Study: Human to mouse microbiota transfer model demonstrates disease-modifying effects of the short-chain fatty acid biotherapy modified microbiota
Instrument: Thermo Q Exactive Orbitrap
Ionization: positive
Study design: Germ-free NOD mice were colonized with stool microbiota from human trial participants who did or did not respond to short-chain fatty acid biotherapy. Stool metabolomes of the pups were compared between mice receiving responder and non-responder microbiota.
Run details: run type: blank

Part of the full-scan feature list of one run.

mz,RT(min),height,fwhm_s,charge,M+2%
343.1541,12.02,1.3e5,20,-,-
266.1241,12.02,1.3e5,27,-,-
440.8304,12.02,1.2e5,17,-,-
212.0625,12.03,3.7e5,7,-,-
128.9724,12.03,3.6e5,4,-,-
212.1350,12.03,2.7e5,5,-,-
340.1922,12.03,2.0e5,6,-,-
227.1394,12.03,1.4e5,6,-,-
317.1726,12.03,1.1e5,58,-,-
915.7975,12.03,1.1e5,7,-,-
340.0419,12.03,9.9e4,7,-,-
170.9508,12.03,9.6e4,6,-,-
418.2914,12.03,9.2e4,6,-,-
100.1123,12.05,2.0e5,55,-,-
579.8660,12.05,1.5e5,24,-,-
636.7927,12.05,1.3e5,15,-,-
149.1176,12.05,1.1e5,13,-,-
117.0662,12.05,9.7e4,5,-,-
539.8485,12.05,9.4e4,5,-,-
342.1340,12.05,9.3e4,10,-,-
212.0120,12.05,8.4e4,14,-,-
198.0767,12.06,9.2e4,16,-,-
352.7551,12.06,8.9e4,7,-,-
780.8028,12.08,1.7e5,14,-,-
679.4518,12.08,1.2e5,66,-,-
643.8390,12.09,2.5e5,75,-,-
227.0868,12.09,2.1e5,13,-,-
268.1910,12.09,1.2e5,9,-,-
157.0975,12.09,1.2e5,10,-,-
623.8267,12.09,1.1e5,6,-,-
339.2651,12.09,9.4e4,7,-,-
231.1346,12.09,9.3e4,6,-,-
158.1179,12.09,9.2e4,16,-,-
305.2290,12.11,3.9e5,21,-,-
223.1309,12.11,3.0e5,82,-,-
1010.7688,12.11,1.8e5,11,-,-
340.2044,12.11,1.4e5,9,-,-
128.9915,12.11,1.2e5,31,-,-
679.5720,12.11,1.1e5,13,-,-
224.1762,12.11,9.7e4,9,-,-
132.0998,12.12,3.9e5,10,-,-
316.1889,12.12,2.1e5,134,-,-
212.0680,12.12,1.8e5,15,-,-
150.0553,12.12,1.5e5,40,-,-
979.7655,12.12,1.5e5,20,-,-
453.4103,12.12,1.3e5,12,-,-
990.7587,12.12,1.2e5,6,-,-
452.3560,12.12,1.1e5,22,-,-
341.8862,12.12,1.0e5,13,-,-
179.1268,12.12,9.6e4,33,-,-
118.0501,12.12,9.6e4,10,-,-
1220.7235,12.14,1.7e5,23,-,-
183.0656,12.14,9.3e4,13,-,-
132.0935,12.15,3.6e5,6,-,-
340.2265,12.15,2.6e5,18,-,-
212.1289,12.15,2.5e5,15,-,-
141.0511,12.15,2.0e5,23,-,-
212.0562,12.15,1.8e5,8,-,-
698.7941,12.15,1.4e5,7,-,-
252.1450,12.15,1.3e5,20,-,-
340.7838,12.15,1.3e5,8,-,-
305.1810,12.15,1.2e5,15,-,-
340.1813,12.15,1.1e5,6,-,-
313.1762,12.15,1.1e5,7,-,-
130.9668,12.17,3.3e5,322,-,-
253.1554,12.17,1.6e5,22,-,-
111.0396,12.17,1.2e5,10,-,-
147.9984,12.17,9.2e4,8,-,-
132.1550,12.18,1.9e5,13,-,-
100.0394,12.18,1.3e5,83,-,-
171.1860,12.18,1.2e5,36,-,-
105.9539,12.18,1.2e5,6,-,-
172.1086,12.20,2.3e5,50,-,-
811.8038,12.20,2.3e5,17,-,-
304.2487,12.20,9.4e4,12,-,-
228.1345,12.20,8.8e4,11,-,-
747.8315,12.22,1.8e5,39,-,-
530.8286,12.22,1.8e5,43,-,-
1158.7246,12.22,1.4e5,12,-,-
359.1613,12.22,1.3e5,40,-,-
831.8112,12.22,1.2e5,13,-,-
185.1288,12.22,1.2e5,30,-,-
302.5652,12.22,1.2e5,5,-,-
277.7312,12.22,8.6e4,7,-,-
348.2577,12.22,8.4e4,11,-,-
211.1812,12.23,3.4e5,81,-,-
90.0915,12.23,2.4e5,75,-,-
203.1070,12.23,1.1e5,14,-,-
362.0233,12.23,1.0e5,11,-,-
498.4032,12.23,1.0e5,6,-,-
212.0128,12.23,9.8e4,9,-,-
161.0637,12.25,2.6e5,22,-,-
270.1325,12.25,1.6e5,51,-,-
172.0974,12.25,1.2e5,8,-,-
150.0270,12.25,1.1e5,11,-,-
345.1205,12.25,9.6e4,16,-,-
398.8412,12.25,9.5e4,12,-,-
123.0444,12.25,9.2e4,8,-,-
134.0815,12.26,2.6e5,14,-,-
440.8301,12.26,1.3e5,23,-,-
212.1236,12.28,2.0e5,8,-,-
895.7876,12.28,1.9e5,13,-,-
1114.7578,12.28,1.8e5,31,-,-
257.1004,12.28,1.3e5,32,-,-
149.1176,12.28,1.2e5,11,-,-
214.1293,12.28,1.1e5,11,-,-
342.2664,12.28,1.0e5,5,-,-
128.9361,12.29,3.0e5,13,-,-
853.7945,12.29,1.1e5,7,-,-
937.7747,12.29,1.0e5,4,-,-
296.2336,12.29,8.5e4,10,-,-
322.1080,12.31,2.3e5,120,-,-
222.1494,12.31,2.1e5,202,-,-
1074.7406,12.31,1.6e5,22,-,-
348.7736,12.31,9.5e4,8,-,-
822.7943,12.32,2.5e5,39,-,-
405.1998,12.32,1.9e5,126,-,-
147.9984,12.32,1.3e5,24,-,-
168.0882,12.32,1.2e5,29,-,-
123.0969,12.34,3.1e5,16,-,-
128.9149,12.34,1.6e5,73,-,-
158.0970,12.34,9.4e4,19,-,-
782.7780,12.34,9.1e4,6,-,-
215.1757,12.34,8.8e4,9,-,-
685.8299,12.35,2.7e5,38,-,-
508.8476,12.35,2.4e5,92,-,-
676.8117,12.35,2.1e5,103,-,-
946.7948,12.35,1.8e5,35,-,-
265.1387,12.35,1.3e5,20,-,-
307.2134,12.35,1.2e5,9,-,-
210.1121,12.35,1.2e5,20,-,-
111.0443,12.35,1.1e5,62,-,-
658.7747,12.35,1.1e5,13,-,-
104.0674,12.35,1.0e5,10,-,-
125.1075,12.35,9.2e4,9,-,-
212.1123,12.37,2.7e5,53,-,-
132.1316,12.37,2.6e5,6,-,-
527.8862,12.37,1.1e5,12,-,-
275.9141,12.37,1.1e5,8,-,-
194.1092,12.37,1.1e5,6,-,-
187.1448,12.37,1.1e5,17,-,-
158.1181,12.37,9.0e4,6,-,-
208.0572,12.39,2.8e5,15,-,-
100.1123,12.39,2.0e5,18,-,-
123.1033,12.39,1.5e5,17,-,-
398.8415,12.39,1.2e5,6,-,-
296.9015,12.39,1.1e5,8,-,-
128.9371,12.40,3.7e5,18,-,-
132.0969,12.40,2.9e5,9,-,-
226.9052,12.40,2.9e5,73,-,-
212.0618,12.40,2.3e5,9,-,-
354.8767,12.40,1.2e5,24,-,-
106.0864,12.40,1.1e5,11,-,-
342.1344,12.40,9.6e4,5,-,-
244.2023,12.40,9.6e4,19,-,-
182.1031,12.40,8.8e4,16,-,-
202.0693,12.42,2.1e5,144,-,-
294.1679,12.42,1.0e5,11,-,-
251.1624,12.42,9.2e4,9,-,-
365.2063,12.42,8.9e4,11,-,-
95.0605,12.43,1.9e5,46,-,-
161.0917,12.43,1.5e5,26,-,-
235.1187,12.45,1.3e5,10,-,-
179.1070,12.45,1.2e5,16,-,-
184.0414,12.45,1.1e5,10,-,-
173.1290,12.45,1.0e5,16,-,-
138.0552,12.45,1.0e5,11,-,-
1114.7574,12.46,1.8e5,13,-,-
363.2452,12.46,1.1e5,22,-,-
155.1182,12.46,8.2e4,9,-,-
486.8377,12.48,2.3e5,21,-,-
212.1367,12.48,1.7e5,17,-,-
340.1915,12.48,1.3e5,8,-,-
180.1026,12.48,1.1e5,6,-,-
148.0395,12.48,9.0e4,6,-,-
135.0442,12.48,8.4e4,6,-,-
245.1865,12.49,2.8e5,54,-,-
193.1108,12.49,2.0e5,24,-,-
614.8105,12.49,1.6e5,62,-,-
184.0610,12.49,1.4e5,17,-,-
210.1496,12.49,1.4e5,26,-,-
194.1041,12.49,1.2e5,9,-,-
105.0741,12.49,1.1e5,46,-,-
559.8573,12.51,1.8e5,19,-,-
332.8696,12.51,1.3e5,66,-,-
173.0810,12.51,1.1e5,10,-,-
1030.7775,12.52,2.2e5,48,-,-
696.8189,12.52,1.6e5,12,-,-
937.7747,12.52,1.3e5,8,-,-
727.8206,12.54,2.2e5,39,-,-
747.8317,12.54,1.8e5,69,-,-
92.0427,12.54,1.0e5,41,-,-
214.1293,12.54,8.5e4,5,-,-
462.3503,12.55,1.4e5,13,-,-
274.8955,12.55,1.4e5,72,-,-
116.0821,12.55,1.3e5,15,-,-
208.9392,12.57,4.0e5,82,-,-
122.0671,12.57,3.8e5,4,-,-
442.9024,12.57,3.8e5,67,-,-
158.1545,12.57,3.4e5,172,-,-
